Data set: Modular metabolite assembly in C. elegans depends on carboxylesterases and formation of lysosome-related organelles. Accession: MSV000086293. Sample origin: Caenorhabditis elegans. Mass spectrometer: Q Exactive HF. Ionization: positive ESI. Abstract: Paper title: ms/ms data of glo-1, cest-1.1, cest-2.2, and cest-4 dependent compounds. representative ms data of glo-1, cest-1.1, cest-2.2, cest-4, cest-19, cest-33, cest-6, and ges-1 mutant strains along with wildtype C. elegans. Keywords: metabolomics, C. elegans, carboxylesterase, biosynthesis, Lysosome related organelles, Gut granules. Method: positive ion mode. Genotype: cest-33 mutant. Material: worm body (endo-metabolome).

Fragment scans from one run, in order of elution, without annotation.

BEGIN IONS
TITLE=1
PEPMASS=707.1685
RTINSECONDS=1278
73.0469 1
91.0547 1
227.0398 1
287.0067 1
301.0590 1
357.0668 1
358.0669 1
645.5426 1
646.5455 7
647.5487 5
707.1682 100
END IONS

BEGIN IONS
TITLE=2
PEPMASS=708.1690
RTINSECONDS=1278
73.0469 1
91.0547 1
648.5516 1
708.1685 100
END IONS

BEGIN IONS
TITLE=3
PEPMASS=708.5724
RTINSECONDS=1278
73.0469 4
91.0547 7
648.5518 10
708.5726 100
END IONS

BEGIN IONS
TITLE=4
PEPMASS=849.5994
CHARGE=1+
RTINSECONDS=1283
218.0550 3
257.0783 6
272.1017 4
357.1671 4
425.2296 12
493.2922 12
545.3233 7
561.3547 7
587.3705 4
613.3859 15
629.4172 6
681.4485 5
723.4951 5
749.5109 17
791.5577 3
817.5734 8
831.5891 35
849.5992 100
END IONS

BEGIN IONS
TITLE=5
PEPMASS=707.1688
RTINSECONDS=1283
91.0547 3
645.5427 3
646.5457 33
647.5489 40
707.1683 100
END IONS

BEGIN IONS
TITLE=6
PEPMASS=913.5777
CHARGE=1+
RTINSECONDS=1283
218.0548 10
229.1198 17
257.0781 16
341.1359 100
383.1828 9
409.1983 42
423.2139 12
477.2609 61
493.2563 10
509.2512 11
545.3234 25
577.3132 21
645.3755 11
713.4379 13
863.5403 10
881.5518 16
895.5665 12
913.5760 21
END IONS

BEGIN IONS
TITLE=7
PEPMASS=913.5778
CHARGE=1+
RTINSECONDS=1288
218.0550 9
229.1198 8
257.0783 9
272.1018 7
341.1360 27
383.1826 6
409.1985 100
477.2611 45
493.2556 7
509.2509 14
545.3235 23
577.3132 8
645.3754 10
713.4377 10
863.5422 7
881.5508 10
895.5656 8
913.5709 16
END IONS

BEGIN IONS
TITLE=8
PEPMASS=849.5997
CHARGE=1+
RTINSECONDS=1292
218.0550 3
219.0628 2
257.0783 6
272.1017 4
357.1672 3
425.2297 12
493.2923 4
519.3080 6
545.3235 27
561.3552 2
613.3857 2
627.4012 3
629.4174 2
749.5109 4
779.5579 3
817.5739 4
831.5891 27
849.5992 100
END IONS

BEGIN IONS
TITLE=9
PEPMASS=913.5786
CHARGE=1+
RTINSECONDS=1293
218.0549 14
257.0783 17
341.1359 52
383.1827 12
409.1985 100
423.2144 12
477.2609 41
509.2510 18
545.3235 33
577.3132 28
613.3857 36
645.3752 28
713.4376 15
763.4899 17
781.5002 30
881.5506 19
895.5659 20
913.5703 34
END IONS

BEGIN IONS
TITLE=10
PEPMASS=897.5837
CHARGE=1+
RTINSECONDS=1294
257.0783 21
341.1360 75
409.1986 70
423.2141 18
477.2610 29
493.2563 18
549.3912 22
561.3185 44
577.3133 15
629.3810 21
679.4691 24
697.4432 17
797.4949 23
847.5470 25
861.5637 19
865.5571 58
879.5726 53
897.5807 100
END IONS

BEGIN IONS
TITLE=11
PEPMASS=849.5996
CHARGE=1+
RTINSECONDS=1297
218.0549 3
219.0627 1
257.0783 5
272.1019 2
357.1671 2
425.2296 9
493.2922 3
519.3080 4
545.3235 19
627.4015 2
629.4168 2
666.4564 2
711.4949 2
749.5113 2
779.5577 2
817.5732 5
831.5889 20
849.5990 100
END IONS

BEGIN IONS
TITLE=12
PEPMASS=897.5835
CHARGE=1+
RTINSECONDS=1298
218.0549 14
257.0782 18
341.1358 96
409.1983 44
423.2138 14
477.2610 52
491.2761 14
493.2560 33
545.3234 29
549.3909 22
561.3186 29
729.4324 15
797.4935 22
847.5469 22
861.5631 16
865.5559 46
879.5715 57
897.5796 100
END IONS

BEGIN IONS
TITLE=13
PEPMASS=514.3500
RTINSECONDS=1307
110.0172 5
230.0787 100
256.0943 12
496.3395 4
514.3504 4
END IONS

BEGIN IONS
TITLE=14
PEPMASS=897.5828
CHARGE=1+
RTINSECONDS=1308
243.0629 17
257.0783 10
325.1409 11
341.1360 20
409.1984 43
441.2248 10
467.2406 10
477.2612 12
493.2559 100
561.3185 50
575.3340 13
629.3815 12
797.4954 18
847.5468 18
861.5635 13
865.5566 42
879.5711 36
897.5802 71
END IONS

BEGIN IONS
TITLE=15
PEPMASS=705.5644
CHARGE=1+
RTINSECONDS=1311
645.5422 12
705.5627 100
END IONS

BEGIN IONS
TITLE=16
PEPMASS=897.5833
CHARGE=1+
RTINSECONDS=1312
243.0628 25
274.0811 17
325.1410 17
341.1360 24
399.1778 14
409.1986 26
423.2141 13
425.1934 100
493.2560 45
507.2715 15
561.3186 34
629.3807 24
729.4327 15
797.4948 21
847.5469 19
865.5566 40
879.5716 38
897.5797 58
END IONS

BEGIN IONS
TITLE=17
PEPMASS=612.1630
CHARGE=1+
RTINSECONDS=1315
73.0469 22
91.0546 22
114.0700 6
223.0635 34
225.0427 56
227.0220 6
266.9989 6
268.9782 4
281.0510 12
283.0302 19
285.0095 21
297.0823 10
299.0616 100
322.0775 4
355.0697 61
END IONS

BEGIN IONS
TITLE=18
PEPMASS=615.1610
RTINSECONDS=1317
73.0469 45
91.0547 82
114.0700 26
223.0635 46
224.0626 24
225.0428 88
225.0604 28
226.0416 33
227.0396 52
285.0096 22
299.0617 100
300.0610 92
301.0582 97
302.0576 45
355.0699 26
356.0696 52
357.0663 52
358.0663 55
END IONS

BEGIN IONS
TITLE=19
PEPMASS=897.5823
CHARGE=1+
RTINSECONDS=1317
231.0628 16
243.0627 21
325.1409 17
341.1359 70
409.1984 55
425.1933 95
477.2614 22
491.2766 16
493.2560 29
507.2719 17
561.3185 44
629.3810 31
661.3708 16
797.4935 21
847.5461 24
865.5557 45
879.5712 57
897.5790 100
END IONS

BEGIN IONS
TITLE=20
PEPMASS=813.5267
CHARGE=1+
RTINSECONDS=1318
81.0693 7
257.0783 12
272.1017 7
341.1360 8
357.1670 10
409.1985 12
425.2297 13
451.2454 14
477.2609 100
519.3078 9
545.3234 56
699.5871 8
713.4382 9
737.4743 11
763.4901 15
781.5004 29
795.5157 18
813.5251 56
END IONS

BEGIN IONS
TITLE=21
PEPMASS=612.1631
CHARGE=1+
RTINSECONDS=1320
73.0469 26
91.0547 22
114.0700 7
167.0553 4
223.0636 49
225.0428 68
227.0221 6
266.9990 5
268.9782 4
281.0510 13
283.0303 18
285.0096 21
297.0824 9
299.0617 100
322.0775 4
355.0698 68
373.0804 3
END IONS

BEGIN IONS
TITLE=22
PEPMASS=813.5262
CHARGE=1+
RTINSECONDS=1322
257.0783 11
272.1019 6
357.1672 7
383.1828 10
409.1986 100
425.2300 7
451.2454 6
477.2611 47
491.2767 7
545.3236 30
627.3652 8
645.3757 10
695.4279 7
713.4384 11
763.4901 7
781.5013 16
795.5165 12
813.5257 23
END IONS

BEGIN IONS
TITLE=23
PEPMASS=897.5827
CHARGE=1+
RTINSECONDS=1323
243.0628 21
325.1410 15
341.1360 58
409.1983 20
423.2143 19
425.1935 77
477.2613 16
493.2561 40
549.3911 14
561.3184 30
593.3085 19
629.3810 21
797.4941 20
847.5468 17
861.5623 12
865.5557 47
879.5710 57
897.5789 100
END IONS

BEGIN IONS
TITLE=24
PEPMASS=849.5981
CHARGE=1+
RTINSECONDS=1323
81.0693 4
217.0108 3
257.0784 6
272.1018 3
339.1567 4
357.1672 11
437.2299 4
451.2454 21
461.2297 5
463.2455 3
477.2611 98
559.3391 11
666.4571 3
817.5719 11
831.5891 35
849.5968 100
END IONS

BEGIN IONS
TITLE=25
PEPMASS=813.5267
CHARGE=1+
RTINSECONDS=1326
218.0550 17
257.0783 18
272.1017 16
339.1568 11
383.1827 21
397.2714 10
409.1985 100
425.2297 11
465.3340 20
477.2611 40
491.2767 13
545.3234 18
613.3860 49
713.4383 27
763.4906 14
781.5010 36
795.5157 32
813.5256 74
END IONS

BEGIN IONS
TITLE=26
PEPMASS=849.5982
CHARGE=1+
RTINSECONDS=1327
257.0784 4
339.1567 5
357.1672 8
437.2300 4
451.2454 19
461.2296 3
463.2455 3
477.2611 100
559.3392 12
817.5714 13
831.5891 36
849.5964 84
END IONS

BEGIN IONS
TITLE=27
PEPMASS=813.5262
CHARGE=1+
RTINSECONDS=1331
218.0549 9
257.0782 10
272.1017 6
327.1202 7
341.1359 100
383.1827 7
397.2711 7
409.1982 45
423.2140 15
465.3337 10
477.2609 12
545.3237 6
645.3752 11
713.4382 14
763.4905 6
781.5001 22
795.5160 29
813.5250 50
END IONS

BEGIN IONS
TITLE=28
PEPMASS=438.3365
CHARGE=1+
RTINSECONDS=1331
57.0702 13
86.0951 3
238.1224 5
269.1896 3
294.1850 13
310.1799 5
326.2112 4
334.2163 3
336.2317 2
349.2397 4
350.2476 17
366.2425 38
376.2630 3
381.2659 15
382.2737 74
406.3101 40
438.3363 100
END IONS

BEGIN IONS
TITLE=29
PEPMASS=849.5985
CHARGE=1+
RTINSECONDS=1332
81.0693 3
218.0549 3
257.0783 4
272.1017 3
339.1568 4
357.1672 7
437.2298 3
451.2453 16
461.2296 3
463.2450 3
477.2610 79
559.3391 9
666.4567 3
817.5723 34
831.5889 34
849.5967 100
END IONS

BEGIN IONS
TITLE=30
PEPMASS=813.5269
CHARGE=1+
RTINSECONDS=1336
218.0549 10
229.1199 17
257.0783 9
329.2086 10
341.1359 100
409.1983 14
423.2139 14
465.3339 16
477.2611 11
533.3967 7
545.3232 11
559.3026 11
577.3132 28
613.3862 7
713.4380 8
781.5009 18
795.5159 33
813.5252 75
END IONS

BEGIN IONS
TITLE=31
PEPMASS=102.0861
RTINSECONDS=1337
58.0655 33
59.0733 32
60.0811 4
72.0809 3
74.0602 3
74.0965 15
87.0660 12
102.0861 100
END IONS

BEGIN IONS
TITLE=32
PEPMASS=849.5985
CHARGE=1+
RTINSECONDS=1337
218.0550 4
257.0783 4
272.1018 3
339.1569 2
357.1672 5
391.2245 3
407.2195 3
421.2349 2
422.2427 3
439.2453 2
451.2454 8
477.2611 27
559.3392 5
666.4567 3
789.5778 2
817.5727 35
831.5888 29
849.5973 100
END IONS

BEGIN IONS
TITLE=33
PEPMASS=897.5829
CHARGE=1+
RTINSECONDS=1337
231.0629 33
257.0784 22
274.0812 71
341.1361 35
357.1309 94
409.1987 50
425.1937 38
439.2094 19
471.3423 26
472.3456 19
493.2562 44
629.3812 19
661.3705 22
697.4434 30
847.5475 23
865.5562 49
879.5715 54
897.5816 100
END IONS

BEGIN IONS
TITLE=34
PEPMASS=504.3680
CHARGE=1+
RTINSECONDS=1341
57.0702 13
69.0336 15
71.0857 7
85.0999 4
91.0515 3
97.0241 12
103.0489 4
120.0781 100
121.0621 8
130.0642 3
131.0482 3
163.0753 3
180.1018 25
246.1123 3
END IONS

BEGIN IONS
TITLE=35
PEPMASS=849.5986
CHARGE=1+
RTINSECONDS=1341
217.0108 2
218.0549 5
257.0783 4
272.1017 4
357.1670 3
391.2242 2
407.2193 4
421.2350 2
422.2427 4
433.3439 2
439.2454 2
451.2455 6
477.2610 12
559.3392 4
666.4573 3
817.5728 33
831.5891 30
849.5977 100
END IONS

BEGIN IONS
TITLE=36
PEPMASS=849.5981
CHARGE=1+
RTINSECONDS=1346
81.0693 2
217.0107 4
218.0549 4
257.0783 4
272.1017 2
357.1668 3
377.1359 4
391.2243 2
407.2190 3
422.2423 3
439.2454 2
451.2452 4
477.2608 6
559.3393 3
666.4568 3
817.5723 28
831.5888 23
849.5975 100
END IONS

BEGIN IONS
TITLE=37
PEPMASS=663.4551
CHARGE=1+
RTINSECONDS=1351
57.0702 38
147.1168 4
251.0467 10
327.0780 93
383.1405 36
439.2032 21
495.2656 100
551.3282 77
607.3906 23
663.4567 8
END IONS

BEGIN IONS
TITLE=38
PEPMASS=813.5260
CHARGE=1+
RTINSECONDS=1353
81.0693 11
218.0548 9
257.0783 9
261.1459 9
341.1360 9
397.2708 8
409.1983 100
425.2298 8
509.2506 12
577.3132 12
645.3757 7
681.4482 41
699.5872 10
707.4993 7
737.4752 9
781.4982 11
795.5164 31
813.5240 70
END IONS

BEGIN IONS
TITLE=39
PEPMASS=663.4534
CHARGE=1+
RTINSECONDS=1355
57.0702 39
91.0515 3
147.1168 5
251.0467 10
327.0780 100
383.1405 41
439.2032 22
495.2656 100
551.3282 77
607.3906 22
663.4557 3
END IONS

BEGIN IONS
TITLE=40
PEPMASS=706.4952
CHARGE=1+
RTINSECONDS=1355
57.0702 33
147.1169 4
251.0467 8
327.0780 85
383.1405 60
439.2032 29
495.2657 54
551.3282 100
607.3907 75
663.4531 18
END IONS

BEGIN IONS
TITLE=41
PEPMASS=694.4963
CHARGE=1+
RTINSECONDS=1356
57.0702 37
147.1168 6
251.0466 8
327.0780 92
383.1405 74
439.2031 37
495.2655 54
551.3281 100
607.3906 85
663.4529 22
END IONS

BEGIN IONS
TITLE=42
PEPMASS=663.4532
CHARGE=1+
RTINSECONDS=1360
57.0702 27
147.1168 3
251.0467 6
327.0781 67
383.1406 25
439.2032 18
495.2657 100
551.3282 78
607.3907 22
END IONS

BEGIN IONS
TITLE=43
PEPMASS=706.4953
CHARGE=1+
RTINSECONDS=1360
57.0702 31
147.1169 4
251.0467 7
327.0780 89
383.1406 63
439.2032 31
495.2657 59
551.3282 100
607.3906 74
663.4532 18
END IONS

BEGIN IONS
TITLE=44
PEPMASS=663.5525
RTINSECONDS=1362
57.0702 32
147.1167 3
251.0467 8
327.0780 80
383.1405 31
439.2032 19
495.2656 100
551.3282 77
607.3906 20
663.5527 8
END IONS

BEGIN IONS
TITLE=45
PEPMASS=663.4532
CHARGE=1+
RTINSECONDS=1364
57.0702 40
147.1167 5
251.0466 10
327.0779 100
383.1404 39
439.2029 20
495.2655 97
551.3280 72
607.3904 21
END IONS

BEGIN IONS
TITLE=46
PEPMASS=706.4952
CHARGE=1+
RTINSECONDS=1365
57.0702 34
147.1168 4
251.0467 7
327.0780 83
383.1405 64
439.2032 31
495.2656 56
551.3282 100
607.3907 73
663.4531 17
END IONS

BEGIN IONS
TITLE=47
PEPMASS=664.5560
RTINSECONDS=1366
57.0702 42
58.0736 4
147.1168 4
251.0466 8
252.0499 4
327.0780 67
328.0813 51
383.1405 22
384.1439 23
439.2031 10
440.2065 17
495.2656 39
496.2690 100
551.3281 19
552.3315 86
608.3939 27
664.5561 54
END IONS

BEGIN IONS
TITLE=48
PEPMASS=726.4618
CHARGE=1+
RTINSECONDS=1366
59.0495 9
67.0544 3
69.0701 4
71.0857 3
81.0693 6
93.0665 3
95.0820 6
197.0807 5
685.4348 100
726.4615 11
END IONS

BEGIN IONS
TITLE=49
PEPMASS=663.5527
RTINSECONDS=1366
57.0702 36
147.1168 4
251.0468 9
327.0780 90
383.1406 34
439.2032 21
495.2657 100
551.3282 73
607.3907 21
663.5529 47
END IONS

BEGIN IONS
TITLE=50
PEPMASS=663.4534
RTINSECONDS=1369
57.0702 35
147.1168 5
251.0467 9
327.0780 88
383.1405 35
439.2032 21
495.2656 100
551.3282 77
603.5316 5
607.3906 22
663.4568 4
END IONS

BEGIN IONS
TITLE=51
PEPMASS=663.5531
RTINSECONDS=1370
57.0702 33
147.1167 4
251.0467 9
327.0779 83
383.1405 33
439.2031 19
495.2656 98
551.3281 70
603.5317 6
607.3906 21
663.5527 100
END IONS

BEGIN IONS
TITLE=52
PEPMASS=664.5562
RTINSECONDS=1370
57.0702 28
58.0736 3
147.1167 3
251.0465 6
327.0779 46
328.0812 33
383.1404 14
384.1437 16
439.2031 8
440.2064 10
495.2655 28
496.2689 69
551.3279 14
552.3314 57
604.5351 4
608.3939 18
664.5559 100
END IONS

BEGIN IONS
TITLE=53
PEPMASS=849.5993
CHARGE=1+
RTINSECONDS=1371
369.1671 4
383.1827 15
395.1829 4
409.1985 100
491.2766 11
831.5889 28
849.5981 56
END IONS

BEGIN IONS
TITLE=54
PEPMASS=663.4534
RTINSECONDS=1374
57.0702 38
147.1168 5
251.0466 10
327.0780 90
383.1405 35
439.2032 19
495.2656 100
551.3282 73
603.5319 9
607.3906 20
663.4622 4
END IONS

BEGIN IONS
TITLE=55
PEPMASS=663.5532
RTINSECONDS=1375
57.0702 19
147.1167 2
251.0465 4
327.0779 46
383.1404 18
439.2031 10
495.2655 50
551.3280 41
603.5316 5
607.3907 11
663.5526 100
END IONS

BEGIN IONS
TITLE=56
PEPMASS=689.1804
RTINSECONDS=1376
73.0469 56
91.0547 100
92.0542 12
114.0700 31
223.0636 18
225.0428 39
226.0417 18
227.0397 16
285.0095 32
286.0085 25
287.0062 24
299.0616 35
300.0608 25
301.0583 26
355.0697 45
356.0696 63
357.0660 55
358.0661 45
END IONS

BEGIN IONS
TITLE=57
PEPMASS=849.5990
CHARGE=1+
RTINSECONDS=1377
257.0783 4
369.1673 3
383.1828 14
395.1829 3
409.1985 94
491.2767 9
666.4567 4
817.5709 4
831.5891 30
849.5981 100
END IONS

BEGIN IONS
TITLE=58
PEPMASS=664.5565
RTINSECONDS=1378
57.0702 15
58.0736 2
120.9846 1
147.1168 2
251.0468 3
327.0781 24
328.0815 19
383.1406 10
384.1439 9
439.2036 4
440.2066 6
495.2657 14
496.2691 38
551.3282 7
552.3317 31
604.5353 4
608.3942 10
664.5563 100
END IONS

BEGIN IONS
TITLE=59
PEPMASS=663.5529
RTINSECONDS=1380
57.0702 16
147.1169 2
251.0467 4
327.0780 40
383.1406 15
439.2032 9
495.2657 47
551.3282 34
603.5320 6
607.3906 10
663.5529 100
END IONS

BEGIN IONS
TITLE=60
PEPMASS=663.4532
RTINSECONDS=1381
57.0702 34
91.0516 3
147.1169 6
251.0467 10
327.0781 94
383.1406 39
439.2032 22
495.2657 100
551.3284 74
603.5322 12
607.3908 24
663.4624 4
END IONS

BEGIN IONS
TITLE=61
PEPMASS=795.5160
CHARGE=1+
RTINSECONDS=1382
81.0693 5
95.0820 3
218.0550 3
257.0784 4
271.0938 3
341.1359 48
409.1984 20
423.2137 7
447.3235 3
491.2765 5
533.2870 4
559.3025 19
627.3653 7
641.3795 3
695.4277 3
763.4889 5
777.5058 33
795.5155 100
END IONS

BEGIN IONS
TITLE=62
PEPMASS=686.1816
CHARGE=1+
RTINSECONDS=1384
73.0469 37
91.0547 39
114.0700 11
167.0555 5
223.0636 51
225.0428 75
227.0220 8
266.9990 7
268.9783 6
281.0511 12
283.0303 22
285.0096 34
297.0823 8
299.0617 97
355.0699 100
359.0284 13
371.1010 5
429.0887 16
END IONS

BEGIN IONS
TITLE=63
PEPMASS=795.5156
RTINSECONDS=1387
67.0545 3
69.0701 3
81.0694 5
95.0821 5
257.0783 4
341.1361 31
409.1983 3
423.2144 8
447.3236 3
515.3870 5
559.3031 12
587.4430 2
627.3655 5
641.3815 3
695.4279 13
763.4908 5
777.5062 23
795.5158 100
END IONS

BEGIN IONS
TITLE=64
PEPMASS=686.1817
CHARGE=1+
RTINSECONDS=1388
73.0469 38
91.0547 40
114.0700 10
167.0554 6
223.0636 47
225.0428 75
227.0220 9
266.9990 8
268.9782 7
281.0510 11
283.0303 23
285.0095 36
297.0825 8
299.0617 91
355.0698 100
359.0283 11
371.1011 5
429.0887 16
END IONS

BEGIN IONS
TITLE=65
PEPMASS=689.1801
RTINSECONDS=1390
73.0469 54
91.0547 100
114.0700 32
223.0636 49
225.0429 92
225.0604 25
226.0419 40
227.0398 42
283.0303 20
285.0096 25
287.0063 20
299.0617 66
300.0609 53
301.0582 56
355.0700 39
356.0699 62
357.0662 59
358.0660 38
END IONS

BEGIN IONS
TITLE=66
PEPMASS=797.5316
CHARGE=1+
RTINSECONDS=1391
231.0627 9
243.0627 18
250.2528 22
251.2562 11
325.1410 17
409.1984 16
441.2247 12
491.2764 12
493.2560 19
509.2871 13
559.3393 9
577.3491 9
589.4587 17
629.3804 14
697.4432 20
765.5055 31
779.5211 39
797.5309 100
END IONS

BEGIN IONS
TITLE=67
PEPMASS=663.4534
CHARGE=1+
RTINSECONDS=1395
57.0702 39
147.1168 4
251.0468 10
327.0781 89
383.1407 37
439.2033 20
495.2658 100
551.3283 76
607.3908 22
663.4587 14
END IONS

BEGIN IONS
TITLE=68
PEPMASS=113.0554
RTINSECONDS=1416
55.0182 4
55.0546 14
58.0654 4
67.0544 11
71.0492 4
83.0485 100
85.0634 4
95.0456 12
113.0555 8
END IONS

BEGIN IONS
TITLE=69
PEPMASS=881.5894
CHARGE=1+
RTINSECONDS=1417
90.9740 88
158.9641 51
226.9514 26
257.0783 10
357.1671 11
425.2296 15
451.2453 14
477.2610 100
519.3078 8
545.3234 55
677.5320 21
763.4905 11
781.5004 17
831.5529 13
845.5678 7
849.5628 26
863.5784 17
881.5850 33
END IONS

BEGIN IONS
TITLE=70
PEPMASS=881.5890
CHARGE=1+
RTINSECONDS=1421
90.9740 30
158.9640 15
226.9513 8
257.0783 11
357.1670 12
409.1982 10
425.2296 13
451.2451 13
477.2609 100
545.3233 50
613.3857 25
713.4379 11
781.5002 10
831.5520 12
845.5676 9
849.5626 27
863.5782 16
881.5865 22
END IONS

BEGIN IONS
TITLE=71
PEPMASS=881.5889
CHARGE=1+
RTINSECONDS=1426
90.9740 12
218.0549 8
257.0784 12
383.1828 10
409.1985 100
425.2298 9
477.2611 34
491.2766 9
545.3236 19
613.3859 22
695.4284 8
713.4387 10
763.4904 8
781.5010 13
831.5527 9
849.5630 19
863.5788 19
881.5862 18
END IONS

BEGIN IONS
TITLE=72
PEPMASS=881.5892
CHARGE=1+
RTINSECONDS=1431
90.9740 5
218.0549 7
257.0783 8
272.1018 6
383.1828 11
409.1985 100
451.2454 5
477.2611 32
491.2768 7
545.3235 5
613.3854 10
627.3647 8
645.3762 12
713.4381 6
845.5680 5
849.5628 7
863.5786 14
881.5859 20
END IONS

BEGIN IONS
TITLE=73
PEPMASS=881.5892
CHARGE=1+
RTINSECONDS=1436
218.0549 18
257.0782 20
272.1017 14
339.1566 12
383.1828 19
409.1985 100
425.2297 12
477.2609 20
491.2766 15
533.3963 25
681.4483 39
713.4384 18
781.5005 27
831.5528 15
845.5681 12
849.5632 40
863.5786 38
881.5854 45
END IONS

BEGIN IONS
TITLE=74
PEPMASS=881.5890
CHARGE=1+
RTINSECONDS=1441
218.0549 16
229.1199 21
257.0782 18
297.1824 22
341.1359 100
383.1827 19
409.1985 40
423.2136 16
465.3338 15
477.2610 19
533.3962 31
627.3653 31
645.3755 60
781.5009 17
845.5684 16
849.5620 29
863.5781 50
881.5878 71
END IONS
